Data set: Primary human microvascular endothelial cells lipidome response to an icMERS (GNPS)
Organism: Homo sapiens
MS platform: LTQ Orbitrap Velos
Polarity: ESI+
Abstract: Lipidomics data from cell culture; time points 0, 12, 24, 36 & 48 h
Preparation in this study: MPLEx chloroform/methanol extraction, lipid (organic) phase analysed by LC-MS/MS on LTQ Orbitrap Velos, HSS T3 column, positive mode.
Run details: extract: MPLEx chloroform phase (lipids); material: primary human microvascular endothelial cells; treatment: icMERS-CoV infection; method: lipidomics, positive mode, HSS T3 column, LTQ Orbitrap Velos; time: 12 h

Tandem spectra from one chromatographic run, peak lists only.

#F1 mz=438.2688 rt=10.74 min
245.1884 5
365.2790 4
379.3796 7
381.2244 2
383.2901 4
393.2410 8
394.2841 22
409.3337 3
421.2490 38
422.2739 100

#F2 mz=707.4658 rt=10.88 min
647.4319 90
690.4316 100
691.4590 43
698.9202 4

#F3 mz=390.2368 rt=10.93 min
223.1360 4
306.1774 100
307.1381 16
362.2375 5
372.1865 3
390.2342 38

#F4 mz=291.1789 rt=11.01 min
109.1162 5
149.1224 9
151.0563 15
169.2121 27
179.1205 28
221.1708 9
235.0645 100
245.2022 5
255.3090 5
273.1751 68

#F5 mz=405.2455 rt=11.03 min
135.0662 8
155.1173 5
169.1329 16
170.1408 49
219.1239 5
237.1340 5
291.1932 78
303.1803 100
321.1908 15
375.2501 71

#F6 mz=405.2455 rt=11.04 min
169.1606 3
170.1609 10
303.1941 100
375.2688 82
387.3234 4

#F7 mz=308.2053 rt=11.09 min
109.1003 17
138.8879 11
207.1122 100
224.1389 57
262.0734 11
263.1184 12
290.2462 14

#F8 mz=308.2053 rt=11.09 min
193.9895 5
207.1433 14
221.1998 37
224.1951 8
253.1604 100
263.2043 12
272.2906 8
277.2439 23
290.3145 32
291.1938 39

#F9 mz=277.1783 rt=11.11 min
109.1006 15
137.0956 22
149.0592 42
155.1061 71
165.0541 17
165.0904 21
221.1164 100
233.1891 25
259.1682 29
277.1770 98

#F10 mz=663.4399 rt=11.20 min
551.4151 4
603.4359 60
607.4459 28
646.4310 100
647.1633 3
654.9720 4

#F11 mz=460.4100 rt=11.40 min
140.1156 11
227.2397 3
321.2959 27
347.3518 7
348.2861 100
349.3340 7
353.1865 8
405.1759 6
442.3180 6
443.3314 9

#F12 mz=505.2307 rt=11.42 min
227.1966 37
383.2356 19
393.2329 67
418.3456 25
447.3390 32
449.2574 19
467.4782 56
486.4283 20
487.3382 100
488.2950 45

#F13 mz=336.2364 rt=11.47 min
95.0846 54
109.1007 77
122.0540 79
123.0803 57
123.1167 66
149.0595 67
233.1540 45
264.1586 100
294.2779 81
318.2408 67

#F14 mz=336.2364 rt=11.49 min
195.2510 21
196.2331 20
276.2672 5
278.2784 8
280.2957 12
291.0903 100
300.3612 10
304.3800 8
318.2562 85
319.3276 25

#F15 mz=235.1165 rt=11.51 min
83.1078 20
97.1315 46
111.1384 14
151.1022 43
165.1064 91
179.0821 87
189.1371 14
193.1767 29
207.1795 20
217.1603 100

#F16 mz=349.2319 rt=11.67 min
149.1134 8
195.1745 9
199.1733 17
249.2370 11
279.1622 11
291.2206 12
303.2667 19
313.3724 11
321.3501 8
331.3178 100

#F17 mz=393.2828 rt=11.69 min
123.0801 6
149.0593 8
261.1441 6
307.1833 8
308.1959 34
309.1996 100
333.2374 8
335.3017 5
337.0228 6
375.2460 49

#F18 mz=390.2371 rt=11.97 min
223.1260 5
306.2129 100
307.1582 18
362.2992 6
372.2880 2

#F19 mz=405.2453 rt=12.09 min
169.1331 11
170.1409 44
219.1239 2
291.1932 12
303.1805 100
321.1911 8
375.2502 57

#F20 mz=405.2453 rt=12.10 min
169.1353 4
170.1224 18
303.2070 100
349.1366 2
375.2291 87
387.2860 4

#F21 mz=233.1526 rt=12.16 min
107.0643 13
135.0841 87
149.1105 62
163.1098 100
177.1437 83
187.1781 12
191.2122 23
205.1916 28
215.1547 60
233.1505 55

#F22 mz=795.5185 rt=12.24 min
121.0643 17
131.0699 14
133.0854 100
147.0799 15
165.0905 22
177.1115 29
209.1165 9
233.1891 49
259.2047 10
277.2153 87

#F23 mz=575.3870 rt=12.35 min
515.3691 21
558.3405 100
559.3983 10
566.8189 2

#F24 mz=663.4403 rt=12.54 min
551.3803 5
603.4345 60
607.4063 21
646.4349 100
655.1323 4

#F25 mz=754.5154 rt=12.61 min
121.0642 24
133.0854 100
134.0887 26
165.0904 20
227.1997 42
233.1891 50
234.1925 40
277.2152 50
278.2183 49
279.2214 24

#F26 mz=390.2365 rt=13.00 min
223.1898 4
306.2450 100
307.1336 15
362.2647 5

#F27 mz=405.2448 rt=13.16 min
169.1331 15
170.1410 62
219.1246 2
291.1933 11
303.1806 100
321.1911 9
375.2504 57

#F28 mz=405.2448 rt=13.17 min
169.1297 8
170.1316 24
303.1729 100
375.2141 80
387.2697 5

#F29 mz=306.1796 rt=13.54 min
91.0534 1
92.0568 1
212.2367 1
213.2400 3
222.1230 4
223.1072 3
306.1802 100

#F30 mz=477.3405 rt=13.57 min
377.9373 5
390.2606 100
417.3640 2
419.3092 3
432.3604 2
459.3697 11
460.3202 5

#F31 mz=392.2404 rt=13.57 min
306.1803 14
307.1832 40
308.1857 54
309.1684 2
364.2485 2
374.2434 4
392.2432 100

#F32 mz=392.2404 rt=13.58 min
289.2129 6
290.2027 13
306.2685 32
307.2517 100
308.2156 97
309.1606 13
363.2455 5
364.2397 6
374.2323 91
374.8859 3

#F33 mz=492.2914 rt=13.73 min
379.2834 73
380.2542 44
391.3587 11
405.2991 63
429.4283 11
447.1444 55
457.3671 11
474.3412 41
475.3565 100
483.8043 36

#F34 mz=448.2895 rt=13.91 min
290.2311 2
342.2589 2
390.2758 100
403.4513 2
430.3169 6
431.3604 5
439.8146 5

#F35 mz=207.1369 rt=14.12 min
56.9879 14
121.1523 13
123.0963 49
137.1442 49
149.1727 23
151.1163 35
163.1018 25
165.1898 24
179.1954 22
189.1492 100

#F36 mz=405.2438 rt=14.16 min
155.1172 2
169.1331 11
170.1410 62
219.1234 2
291.1935 12
303.1806 100
321.1911 8
375.2504 57

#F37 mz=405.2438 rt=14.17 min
169.1498 6
170.1209 23
303.2087 100
331.2444 2
375.2520 79
387.3332 6

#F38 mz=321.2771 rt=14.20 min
151.1142 9
209.1476 17
219.2522 9
233.2156 10
261.2902 10
263.2160 11
265.1801 11
285.2742 14
303.2855 100
304.2158 9

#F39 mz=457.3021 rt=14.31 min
325.2488 5
355.2487 6
383.2071 7
397.3640 7
399.2844 100
401.3222 7
411.2696 7
412.4523 5
439.3515 37
440.3504 18

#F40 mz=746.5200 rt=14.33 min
227.2057 32
359.2650 3
728.8854 10
729.6012 100
730.3054 3

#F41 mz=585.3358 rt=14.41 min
159.1259 5
216.0947 66
298.1748 8
324.2826 3
331.1711 4
371.2030 100
372.1549 2
453.3470 4
538.3603 8
568.3341 6

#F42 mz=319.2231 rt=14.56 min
137.1359 33
149.0590 19
165.1208 11
179.1894 20
197.1555 85
207.0291 15
217.1473 10
263.1355 67
273.2383 10
301.2286 100

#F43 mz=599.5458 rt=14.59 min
140.1617 4
348.3197 4
460.3904 43
461.3951 7
486.6516 12
487.4323 73
488.4987 10
582.3583 7
583.4991 4
599.5379 100

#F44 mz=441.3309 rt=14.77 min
291.2504 5
309.1743 4
315.1672 100
315.7901 4
334.7242 11
335.3630 4
381.3306 6
423.2883 15
424.3083 5
432.7060 9

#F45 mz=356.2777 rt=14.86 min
121.0643 30
133.0854 16
139.0750 5
165.0905 51
183.1005 4
209.1163 4
227.1270 100
268.2044 6
320.2546 8
356.2811 53

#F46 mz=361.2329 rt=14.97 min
235.2007 2
261.1605 18
305.2568 3
315.3099 2
319.3506 2
325.2247 3
331.1683 2
333.2801 3
343.2316 19
361.2371 100

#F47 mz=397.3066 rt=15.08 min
149.1185 5
271.1371 100
275.1709 11
291.2860 5
309.3036 4
337.2890 6
351.2554 7
355.2471 24
361.3490 5
379.2713 43

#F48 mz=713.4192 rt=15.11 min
216.1219 89
298.1849 59
416.2885 14
499.3494 100
500.3617 10
581.4170 42
582.4240 6
613.4364 13
696.3546 7
704.5784 7

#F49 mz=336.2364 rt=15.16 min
184.2232 4
212.2542 5
221.2648 4
226.2846 5
238.2505 4
240.2622 6
266.3350 4
301.3078 36
318.2831 19
319.3016 100

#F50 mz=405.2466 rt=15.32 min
170.1409 4
219.1233 3
291.1933 15
303.1803 100
321.1909 9
375.2501 60
405.2519 6

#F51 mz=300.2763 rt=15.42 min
123.1169 1
140.1429 37
141.1460 2
239.2355 4
241.2152 1
263.7322 17
264.2331 3
282.2777 2
283.2255 1
300.2755 100

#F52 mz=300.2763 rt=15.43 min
140.1349 100
217.1102 6
239.2525 26
244.2881 8
247.3133 7
263.7126 41
264.3266 17
282.2970 42
283.3091 52
291.9853 22

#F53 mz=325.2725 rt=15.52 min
284.2940 24
298.3094 100
325.2694 4

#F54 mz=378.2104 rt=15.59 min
123.0804 5
181.8875 4
233.1526 10
234.1539 15
293.7762 4
303.2285 17
304.2314 100
350.3289 4
360.2510 5
360.2950 8

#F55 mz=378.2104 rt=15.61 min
97.1353 12
99.0545 11
227.2509 10
228.2115 21
303.3108 13
304.2477 88
332.3427 19
333.3279 19
360.2796 100
361.2756 39

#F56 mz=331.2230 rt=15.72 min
149.0419 4
191.2368 3
209.2387 3
247.0726 3
261.1483 100
271.1062 3
275.2055 4
285.2546 3
303.2547 7
313.2618 15

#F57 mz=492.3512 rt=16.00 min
363.4242 2
379.2903 10
380.2657 10
392.8017 7
405.2348 100
436.3120 3
447.2547 4
474.4079 14
475.3304 10
483.7573 7

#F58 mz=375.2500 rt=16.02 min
217.1046 4
259.1407 31
274.1416 71
291.2116 100
292.1638 6
301.2720 4
317.2335 14
318.1906 19
331.2751 6
357.2592 10

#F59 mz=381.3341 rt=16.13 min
109.1398 3
193.2368 3
221.2534 3
317.3195 2
321.2887 3
325.1512 2
335.2869 6
345.3633 14
363.3384 100
364.3725 3

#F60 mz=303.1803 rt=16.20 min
135.0643 8
149.0960 10
190.8206 43
219.2157 15
233.2155 7
245.3051 8
246.8808 100
257.2914 11
285.2694 86
286.3142 9

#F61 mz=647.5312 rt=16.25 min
396.3135 5
508.4508 63
526.5441 9
534.6468 5
535.4708 100
536.4416 5
547.4032 5
563.4502 4
600.6046 28
629.5443 17

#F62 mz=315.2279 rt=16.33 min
117.0786 65
149.1368 25
165.0834 16
193.1072 14
203.1401 12
209.1631 17
231.1770 22
259.1714 33
297.1911 100
298.2236 35

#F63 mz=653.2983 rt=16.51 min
369.2694 4
541.2451 14
546.8816 6
579.2624 12
581.3405 4
595.5111 3
597.2830 100
598.3522 9
635.3797 29
636.4810 4

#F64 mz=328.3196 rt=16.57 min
140.1022 3
169.2138 4
187.1171 7
252.8921 5
269.2336 5
272.1368 3
283.2456 3
300.3496 7
310.3169 100
311.2607 37

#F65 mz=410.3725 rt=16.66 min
288.2677 8
289.1987 5
350.3481 42
352.3688 30
364.4040 6
365.3680 9
369.1153 6
374.2494 7
392.3105 100
393.2919 38

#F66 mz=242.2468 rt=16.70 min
74.0550 5
143.1742 8
172.1730 6
189.1818 15
206.2063 24
207.2613 31
214.1718 6
215.1585 9
224.2194 100
225.1829 65

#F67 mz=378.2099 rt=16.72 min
99.1282 13
141.0933 10
227.2772 19
228.1612 28
266.1440 10
305.2071 11
333.2728 16
346.3235 10
360.2516 100
361.3075 53

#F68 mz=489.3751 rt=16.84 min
255.1924 4
293.0841 12
335.2467 8
369.1595 8
377.2251 100
383.1711 13
433.2836 7
471.3361 16
472.3747 6
474.4203 7

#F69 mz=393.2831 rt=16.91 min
271.1845 3
337.0949 3
347.3813 3
357.3621 3
375.2785 35
376.2666 100

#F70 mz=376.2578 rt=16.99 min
123.0741 7
195.0936 13
293.2138 11
294.2459 8
303.3298 9
317.3123 10
321.1518 17
331.3026 7
359.3073 100
360.1562 11

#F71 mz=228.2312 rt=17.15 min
166.0480 7
169.2093 4
170.1827 5
175.1299 37
186.1693 2
193.1339 87
193.9630 2
210.1929 27
211.1697 100
211.8156 2

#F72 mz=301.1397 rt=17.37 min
140.1849 18
149.0793 22
189.1104 18
217.1439 100
240.2261 13
243.2488 12
245.2094 24
255.2028 10
273.2344 10
283.3054 49

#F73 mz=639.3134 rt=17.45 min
181.0256 7
369.1814 41
433.1528 9
501.3750 14
526.1824 14
527.1859 31
582.2440 21
583.2480 100
611.3241 36
639.3126 28

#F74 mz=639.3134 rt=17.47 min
369.1609 5
501.4010 6
527.2563 3
581.5890 2
582.3420 20
583.2839 100
611.3328 50
621.3233 3
622.4208 4

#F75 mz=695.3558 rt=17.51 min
309.3622 8
635.4758 6
637.5507 5
639.3940 8
664.8257 5
677.5185 37
678.4142 30
683.8317 6
686.6730 100
687.4062 6

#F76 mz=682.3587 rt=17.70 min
255.2513 12
581.2924 2
637.3013 100
664.7906 6
665.4836 58
673.7943 6

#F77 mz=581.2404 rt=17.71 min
147.1166 5
239.0464 6
295.1087 3
337.0229 29
393.0855 44
469.1168 22
525.1790 97
526.1826 5
581.2412 100

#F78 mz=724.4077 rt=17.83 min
255.3045 100
539.7198 17
638.3435 27
661.4504 21
671.9571 19
689.3009 57
694.6893 26
706.4637 37
707.5126 84
715.9355 44

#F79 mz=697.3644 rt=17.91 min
323.3696 20
565.4650 7
590.8976 21
591.5234 17
637.3604 20
638.5344 7
639.4102 100
679.7535 20
680.5847 21
689.1543 9

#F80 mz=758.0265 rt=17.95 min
184.0733 12
253.1819 6
255.2316 8
281.2471 31
282.2505 19
283.2632 5
340.0041 100
426.0893 7
525.1478 6
646.4498 6

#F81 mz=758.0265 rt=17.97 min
255.2344 6
281.2634 11
282.2366 8
339.9636 100
645.4240 9
646.4383 18
722.5826 6
739.4629 6
740.6182 58
741.5582 13

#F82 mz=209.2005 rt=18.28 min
109.1428 4
139.1642 8
149.0009 56
153.1002 5
163.0857 10
165.1527 5
167.0280 33
181.2213 5
182.2155 10
191.0790 100

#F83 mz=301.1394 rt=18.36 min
140.1715 7
149.1505 21
189.1191 14
203.1254 9
217.0935 100
227.1419 7
243.0808 8
245.1730 22
255.2808 10
283.1399 58

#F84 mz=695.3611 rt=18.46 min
227.2098 5
281.1124 3
309.3835 4
310.2147 2
637.4036 3
639.3922 3
665.0642 5
677.7635 15
678.5356 12
686.6111 100

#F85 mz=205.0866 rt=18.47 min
107.0131 2
109.1462 5
121.0973 8
131.1024 2
135.1607 26
149.0511 100
163.1702 13
177.1951 7
187.1721 13

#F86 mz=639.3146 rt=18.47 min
369.1815 10
393.0856 5
394.0887 8
395.0908 7
526.1826 14
527.1854 30
582.2445 22
583.2476 100
611.3250 9
639.3119 19

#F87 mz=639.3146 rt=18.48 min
527.2324 3
582.5240 30
583.2977 100
583.9344 2
611.3633 16

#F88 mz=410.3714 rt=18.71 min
130.1580 14
289.2262 11
352.3323 22
354.3201 9
364.3239 9
365.3435 10
369.2418 16
374.3233 11
392.3280 100
393.3381 28

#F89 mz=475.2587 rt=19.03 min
175.0149 2
251.0463 5
289.0614 30
307.0721 34
307.1082 28
345.1238 89
363.1364 100
401.1860 80
419.1967 89

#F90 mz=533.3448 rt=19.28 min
255.2635 16
391.3084 15
392.3268 86
421.2627 35
473.3601 17
475.3818 21
477.4284 15
515.3948 100
516.4513 35
524.7497 35

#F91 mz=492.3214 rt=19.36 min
419.2349 3
436.2797 3
447.4413 2
474.4037 14
475.3384 100

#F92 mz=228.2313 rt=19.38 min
109.0833 4
115.0627 2
170.1576 4
192.1967 6
193.1643 79
210.1898 17
211.1953 100

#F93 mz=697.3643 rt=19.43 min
323.3115 16
340.0156 6
591.3782 6
610.5281 7
637.4528 14
639.3093 100
669.4418 7
679.5518 12
680.4310 25
689.0101 5

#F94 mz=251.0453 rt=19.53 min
123.1079 16
139.1541 6
149.1869 10
163.1939 7
167.1287 22
177.1912 8
181.1724 6
191.1185 7
193.1565 8
233.2006 100

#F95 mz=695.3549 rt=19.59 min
227.2449 6
283.3484 5
635.5900 2
637.5603 3
639.4211 4
665.4779 4
677.3128 8
678.3531 30
686.6854 100
687.5840 4

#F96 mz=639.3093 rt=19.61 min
527.2026 3
582.3630 21
583.2579 100
611.3286 22
622.4555 4

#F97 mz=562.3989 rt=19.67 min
283.2457 18
450.3305 5
475.2929 4
476.3303 9
527.4470 4
532.4501 6
543.3942 6
544.4954 25
545.3637 16
553.9158 100

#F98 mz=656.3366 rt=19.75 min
133.0852 8
177.1121 4
199.1322 100
215.1276 17
255.2310 14
269.2463 23
376.2575 10
377.2617 15
611.3251 5
611.4215 11

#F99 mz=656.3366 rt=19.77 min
199.2387 3
255.2970 3
463.3499 7
587.5009 3
605.4819 5
611.4548 13
638.6458 11
639.3730 100
648.1613 2

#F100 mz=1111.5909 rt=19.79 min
251.0460 8
283.2630 6
307.1085 32
363.1704 100
393.0835 5
419.2328 21
519.2582 3
525.1786 13
581.2403 61
637.3039 19
